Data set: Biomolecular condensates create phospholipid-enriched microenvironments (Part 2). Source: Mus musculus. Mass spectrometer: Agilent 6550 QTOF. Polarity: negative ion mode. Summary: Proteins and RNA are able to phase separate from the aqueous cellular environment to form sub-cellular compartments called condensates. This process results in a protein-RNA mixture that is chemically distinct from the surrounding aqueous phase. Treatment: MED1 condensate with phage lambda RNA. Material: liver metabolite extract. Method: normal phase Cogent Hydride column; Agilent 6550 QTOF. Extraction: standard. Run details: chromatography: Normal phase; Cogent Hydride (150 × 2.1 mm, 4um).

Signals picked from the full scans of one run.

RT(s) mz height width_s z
101 218.942 2.9e4 40 -
101 400.014 2.8e4 5 -
101 955.979 1.8e4 32 -
101 220.939 1.8e4 33 -
103 302.054 3.8e4 4 -
103 94.981 3.1e4 25 -
103 454.016 2.2e4 17 -
104 469.135 4.5e4 5 -
104 335.002 3.8e4 61 -
104 92.996 3.8e4 106 -
104 218.078 3.5e4 63 -
104 458.108 3.4e4 6 -
104 588.216 3.4e4 5 -
104 804.358 3.2e4 8 -
104 255.088 3.1e4 5 -
104 320.985 2.9e4 4 -
104 427.025 2.6e4 8 -
104 739.224 2.1e4 7 -
104 431.096 2.0e4 4 -
104 282.995 1.6e4 11 -
105 777.359 3.8e4 7 -
105 83.014 2.9e4 25 -
105 352.997 2.9e4 96 -
105 154.869 2.6e4 6 -
105 385.002 2.6e4 69 -
105 242.019 2.5e4 6 -
105 157.863 2.4e4 7 -
105 859.286 2.3e4 7 -
105 264.997 2.1e4 85 -
105 444.092 1.7e4 6 -
105 101.024 1.6e4 20 -
105 182.989 1.4e4 4 -
105 583.016 1.4e4 28 -
105 332.999 1.3e4 5 -
105 721.025 1.2e4 25 -
105 833.026 1.2e4 6 -
105 735.024 1.2e4 24 -
105 809.029 1.2e4 7 -
106 317.016 4.4e4 12 -
106 85.029 3.4e4 27 -
106 211.011 2.7e4 6 -
106 281.248 2.2e4 7 -
106 844.329 1.8e4 7 -
106 209.993 1.5e4 17 -
106 673.022 1.3e4 26 -
106 426.093 1.2e4 5 -
106 803.031 1.2e4 16 -
106 785.032 1.2e4 19 -
106 749.024 1.2e4 25 -
106 805.027 1.2e4 12 -
106 867.030 1.2e4 8 -
106 817.027 1.2e4 12 -
106 119.035 1.1e4 8 -
107 453.003 1.4e4 37 -
108 320.994 2.2e4 45 -
108 689.014 1.9e4 29 -
109 140.984 2.8e4 19 -
109 126.905 2.0e4 39 -
110 675.032 1.9e4 43 1
111 196.987 2.4e4 40 -
111 144.003 1.9e4 23 -
111 127.002 1.8e4 39 -
111 198.993 1.5e4 17 -
111 765.027 1.3e4 24 -
111 847.030 1.1e4 19 -
112 267.011 3.4e4 63 -
112 174.013 2.9e4 28 -
112 637.090 2.1e4 23 -
112 636.070 2.0e4 10 -
112 658.050 1.8e4 31 -
112 313.003 1.6e4 29 -
112 755.025 1.2e4 26 -
112 743.025 1.2e4 25 -
112 831.028 1.1e4 13 -
112 270.947 1.1e4 6 -
113 674.039 3.5e4 52 -
113 355.049 2.2e4 19 -
113 389.053 1.4e4 12 -
113 593.018 1.3e4 29 -
113 307.078 1.3e4 13 -
113 288.006 1.3e4 16 -
113 510.016 1.0e4 9 -
114 418.076 4.2e4 61 -
114 305.018 2.7e4 9 -
114 41.002 1.8e4 22 -
114 326.025 1.8e4 28 -
114 337.006 1.5e4 74 -
114 415.007 1.3e4 30 -
114 725.022 1.3e4 23 -
114 226.004 1.3e4 21 -
115 449.099 2.5e4 54 -
115 287.052 2.4e4 22 -
115 435.083 2.2e4 43 -
115 121.030 1.9e4 37 -
115 403.002 1.9e4 34 -
115 247.002 1.6e4 28 -
115 472.028 1.4e4 20 -
115 819.028 1.4e4 24 -
115 100.961 1.3e4 20 -
115 498.020 1.3e4 16 -
115 745.025 1.3e4 26 -
115 289.264 1.2e4 9 -
116 245.005 3.2e4 11 -
116 192.911 1.8e4 21 -
116 242.032 1.7e4 14 -
116 236.003 1.6e4 33 -
116 411.010 1.4e4 58 -
116 557.018 1.3e4 28 -
116 603.018 1.2e4 25 -
116 649.030 1.2e4 5 -
116 781.025 1.2e4 17 -
116 672.033 1.1e4 8 -
117 311.169 2.4e4 61 -
117 292.985 2.1e4 5 -
117 370.998 1.6e4 46 -
117 621.023 1.6e4 29 -
117 266.032 1.4e4 6 -
117 225.002 1.4e4 69 -
117 374.010 1.3e4 11 -
117 615.019 1.3e4 27 -
117 696.026 1.2e4 19 -
117 773.026 1.1e4 17 -
117 809.031 1.1e4 7 -
117 827.031 1.1e4 25 -
117 550.019 1.1e4 4 -
117 630.024 1.1e4 16 -
118 272.883 2.3e4 16 -
118 265.148 2.0e4 40 -
118 491.008 1.9e4 14 -
118 333.021 1.7e4 10 -
118 508.038 1.5e4 26 -
118 474.024 1.5e4 20 -
118 285.999 1.4e4 16 -
118 705.021 1.3e4 25 -
118 797.029 1.3e4 22 -
118 311.006 1.2e4 11 -
118 512.018 1.1e4 22 -
118 629.113 1.0e4 9 -
119 209.935 3.7e4 12 -
119 660.040 2.4e4 31 -
119 276.026 1.7e4 33 -
119 795.027 1.2e4 23 -
119 418.018 1.2e4 7 -
119 670.030 1.2e4 13 -
119 839.030 1.1e4 14 -
119 833.030 1.0e4 8 -
120 361.997 3.0e4 56 -
120 427.000 1.8e4 42 -
120 447.019 1.8e4 27 -
120 135.972 1.8e4 44 -
120 211.932 1.5e4 6 -
120 394.011 1.4e4 29 -
120 497.017 1.4e4 26 -
120 521.014 1.3e4 26 -
120 777.027 1.2e4 24 -
120 512.119 1.2e4 8 -
120 741.027 1.2e4 24 -
120 350.010 1.2e4 24 -
120 763.027 1.2e4 24 -
120 283.001 1.2e4 16 -
120 452.011 1.1e4 8 -
120 821.030 1.1e4 17 -
121 200.989 1.7e4 15 -
121 279.020 1.3e4 10 -
121 364.008 1.3e4 19 -
121 299.006 1.2e4 17 -
121 698.021 1.2e4 23 -
122 244.989 4.3e4 115 -
122 491.002 1.8e4 8 -
122 631.087 1.4e4 15 -
122 636.084 1.4e4 7 -
122 360.005 1.3e4 24 -
122 332.013 1.2e4 13 -
122 217.024 1.2e4 14 -
122 632.088 1.1e4 11 -
122 787.028 1.0e4 7 -
123 319.002 1.6e4 37 -
123 329.154 1.5e4 19 -
123 236.998 1.5e4 32 -
124 280.995 1.7e4 21 -
124 579.019 1.5e4 29 -
124 439.008 1.4e4 24 -
124 390.016 1.4e4 27 -
124 242.021 1.4e4 7 -
124 507.014 1.3e4 23 -
124 416.017 1.2e4 24 -
124 356.014 1.2e4 14 -
124 424.011 1.1e4 4 -
125 259.002 2.7e4 105 -
125 645.087 2.4e4 40 -
125 331.015 1.7e4 16 -
125 300.016 1.4e4 15 -
125 170.008 1.4e4 14 -
125 421.005 1.4e4 37 -
125 375.007 1.3e4 29 -
125 643.110 1.2e4 24 -
125 747.026 1.2e4 26 -
125 320.005 1.2e4 18 -
125 370.006 1.1e4 18 -
126 220.028 3.2e4 11 -
126 212.980 2.1e4 62 -
126 288.999 1.8e4 20 -
126 339.008 1.5e4 36 -
126 307.095 1.5e4 6 -
126 465.010 1.4e4 56 -
126 284.013 1.3e4 10 -
126 442.013 1.2e4 11 -
126 606.026 1.0e4 7 -
127 254.991 2.8e4 8 -
127 355.005 1.7e4 53 -
127 87.045 1.5e4 5 -
128 268.994 2.2e4 77 -
128 659.053 1.7e4 41 -
128 886.552 1.5e4 17 -
128 413.009 1.4e4 44 -
128 466.015 1.3e4 27 -
129 317.033 2.8e4 5 -
129 330.003 1.7e4 22 -
129 215.013 1.5e4 7 -
129 357.006 1.5e4 86 -
129 509.008 1.5e4 36 -
129 207.000 1.4e4 25 -
129 402.009 1.4e4 21 -
129 397.005 1.4e4 28 -
129 445.009 1.3e4 58 -
129 307.078 1.3e4 7 -
129 298.014 1.1e4 6 -
130 213.014 4.2e4 32 -
130 351.221 3.1e4 57 -
130 159.030 1.8e4 14 -
130 262.997 1.5e4 20 -
130 101.002 1.4e4 33 -
130 434.014 1.2e4 27 -
131 483.014 1.4e4 29 -
131 301.005 1.3e4 20 -
132 254.988 3.7e4 25 -
132 218.989 2.8e4 115 -
132 363.003 1.8e4 43 -
132 241.574 1.5e4 20 -
132 266.027 1.4e4 15 -
132 334.016 1.4e4 31 -
132 283.082 1.4e4 12 -
132 489.012 1.3e4 34 -
132 571.017 1.3e4 29 -
133 379.252 2.7e4 52 -
133 192.027 2.2e4 45 -
133 379.005 1.5e4 50 -
133 313.005 1.5e4 18 -
133 627.020 1.4e4 31 -
133 250.998 1.4e4 31 -
133 457.012 1.3e4 31 -
134 255.088 2.3e4 30 -
134 369.007 2.3e4 119 -
134 349.006 1.7e4 38 -
135 282.035 3.1e4 12 -
135 343.003 2.9e4 110 -
135 131.035 2.1e4 21 -
135 491.008 1.8e4 9 -
135 487.020 1.7e4 6 -
136 458.998 2.8e4 47 -
136 425.013 2.6e4 20 -
136 370.115 2.4e4 10 -
136 219.488 2.2e4 19 -
136 213.055 2.1e4 11 -
136 118.928 2.0e4 66 -
136 348.002 1.6e4 33 -
136 433.010 1.5e4 36 -
136 197.014 1.5e4 9 -
136 463.187 1.5e4 8 -
137 242.177 4.1e4 24 -
137 157.123 1.9e4 10 -
137 89.024 1.9e4 30 -
137 384.013 1.6e4 38 -
137 334.062 1.6e4 28 -
138 111.019 4.2e4 13 -
138 332.174 3.2e4 19 -
138 114.934 3.2e4 121 -
138 306.052 2.6e4 11 -
138 325.180 2.4e4 55 -
138 303.083 2.0e4 8 -
138 146.042 2.0e4 15 -
138 158.106 1.9e4 15 -
138 209.005 1.9e4 10 -
138 361.004 1.9e4 14 -
138 215.067 1.6e4 27 -
138 213.187 1.4e4 5 -
138 304.023 1.4e4 5 -
139 182.031 4.3e4 31 -
139 331.038 2.7e4 12 -
139 235.923 2.2e4 22 -
139 204.993 1.8e4 91 -
139 159.066 1.6e4 6 -
140 108.487 1.9e4 7 -
140 143.108 1.9e4 15 -
140 285.997 1.6e4 9 -
140 487.016 1.6e4 5 -
140 543.138 1.5e4 11 -
141 114.031 3.0e4 13 -
141 330.034 2.9e4 10 -
141 184.007 2.8e4 21 -
141 331.001 2.1e4 12 -
141 300.015 1.6e4 6 -
142 111.009 2.6e4 6 -
142 97.004 1.8e4 4 -
143 94.981 4.5e4 33 -
143 325.002 1.5e4 40 -
144 317.048 4.4e4 7 -
144 590.150 3.4e4 12 -
144 154.018 2.0e4 9 -
144 548.023 1.8e4 32 -
145 405.021 4.7e4 138 -
145 317.041 4.2e4 25 -
146 217.981 4.4e4 18 -
146 124.008 3.2e4 18 -
146 302.996 2.7e4 14 -
147 473.028 3.9e4 18 -
149 469.005 2.0e4 55 -
151 196.905 2.1e4 44 -
152 250.954 3.6e4 15 -
152 373.008 2.2e4 137 -
152 441.004 2.0e4 44 -
153 39.004 4.4e4 69 -
153 289.278 2.5e4 7 -
153 258.922 2.3e4 29 -
153 273.001 2.2e4 16 -
155 242.991 2.4e4 55 -
155 96.961 1.9e4 17 -
156 331.028 3.2e4 13 -
156 178.050 2.2e4 8 -
156 215.067 2.0e4 14 -
157 307.103 2.0e4 34 -
158 330.037 3.4e4 14 -
158 333.031 2.9e4 36 -
158 157.124 2.3e4 9 -
158 199.171 2.2e4 8 -
158 503.007 2.2e4 62 -
158 255.088 1.9e4 6 -
159 272.994 4.5e4 13 -
159 503.268 3.7e4 20 -
159 332.174 3.7e4 18 -
159 191.020 2.8e4 31 -
159 171.139 2.5e4 35 -
159 334.063 2.4e4 28 -
159 202.105 2.3e4 10 -
159 269.249 2.2e4 8 -
159 143.108 2.1e4 11 -
159 182.996 2.0e4 30 -
159 185.155 2.0e4 9 -
159 213.186 2.0e4 6 -
160 151.061 4.2e4 9 -
160 235.923 3.2e4 16 -
160 131.035 2.9e4 17 -
160 227.202 2.7e4 12 -
160 159.066 2.1e4 10 -
160 254.993 2.1e4 13 -
160 297.280 2.0e4 5 -
160 256.237 2.0e4 6 -
160 272.062 1.9e4 10 -
160 407.281 1.8e4 4 -
161 158.106 4.2e4 18 -
161 219.488 3.6e4 22 -
161 463.187 3.2e4 18 -
161 127.016 2.7e4 10 -
161 123.545 2.3e4 13 -
161 132.997 2.0e4 4 -
161 241.217 2.0e4 6 -
162 132.924 4.4e4 121 -
162 143.082 2.8e4 16 -
162 88.004 2.2e4 44 -
164 234.995 3.0e4 89 -
165 165.040 3.2e4 20 -
165 481.131 2.7e4 24 -
166 113.025 2.2e4 17 -
166 339.009 1.6e4 18 -
168 320.995 1.6e4 14 -
168 435.004 1.6e4 19 -
169 238.019 2.8e4 18 -
169 645.086 1.6e4 14 -
169 352.009 1.5e4 13 -
170 71.014 3.3e4 19 -
170 317.029 2.0e4 6 -
170 254.996 1.8e4 8 -
170 272.957 1.7e4 6 -
171 177.000 2.9e4 39 -
171 437.016 2.3e4 20 -
171 238.984 2.1e4 33 -
171 126.905 1.9e4 18 -
171 375.006 1.5e4 14 -
171 459.000 1.5e4 13 -
172 358.041 2.4e4 10 -
172 385.003 1.9e4 30 -
173 505.070 1.7e4 10 -
174 185.010 3.4e4 19 -
174 335.004 2.0e4 29 -
175 467.008 1.4e4 7 -
175 399.009 1.4e4 7 -
176 243.062 2.1e4 11 -
176 356.990 1.9e4 12 -
176 208.935 1.7e4 11 -
177 274.043 2.7e4 10 -
